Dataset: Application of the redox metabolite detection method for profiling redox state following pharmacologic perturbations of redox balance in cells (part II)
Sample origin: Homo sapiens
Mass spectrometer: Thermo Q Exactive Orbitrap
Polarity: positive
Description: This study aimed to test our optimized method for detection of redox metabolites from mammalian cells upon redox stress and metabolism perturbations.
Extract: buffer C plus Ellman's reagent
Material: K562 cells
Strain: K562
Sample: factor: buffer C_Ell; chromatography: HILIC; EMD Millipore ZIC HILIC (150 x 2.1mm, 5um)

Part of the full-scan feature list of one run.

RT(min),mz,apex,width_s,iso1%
0.14,197.153,4.5e4,30,-
0.17,424.362,4.5e4,36,-
0.22,561.472,6.2e4,86,-
0.24,230.175,4.9e4,79,-
0.24,256.058,4.4e4,28,-
0.27,198.112,4.8e4,48,-
0.27,136.112,4.6e4,62,-
0.29,230.916,4.5e4,9,-
0.32,156.077,5.7e4,74,-
0.37,114.091,5.8e5,10,-
0.37,146.980,1.6e5,84,-
0.39,149.013,5.6e4,36,-
0.39,251.046,4.9e4,13,-
0.42,215.076,5.0e4,34,-
0.44,429.320,4.5e4,55,-
0.47,492.453,4.8e4,37,-
0.47,204.087,4.4e4,55,-
0.47,181.122,4.4e4,34,-
0.49,144.982,3.3e5,93,-
0.49,296.051,8.7e4,33,-
0.49,78.956,5.2e4,17,-
0.49,161.107,4.9e4,65,-
0.49,215.157,4.5e4,12,-
0.52,235.180,4.7e4,49,-
0.52,117.091,4.7e4,69,-
0.54,74.102,6.9e4,34,-
0.59,621.438,4.5e4,34,-
0.59,533.387,4.4e4,55,-
0.62,74.098,6.1e5,25,-
0.64,114.091,5.8e5,16,-
0.64,74.089,1.2e5,15,-
0.64,200.164,5.8e4,57,-
0.64,319.054,5.2e4,22,-
0.64,432.280,4.4e4,27,-
0.64,475.382,4.4e4,14,-
0.72,210.181,1.7e5,33,-
0.74,107.967,6.3e4,37,-
0.82,162.907,2.3e5,38,-
0.82,247.884,7.8e4,24,-
0.82,284.813,7.6e4,13,-
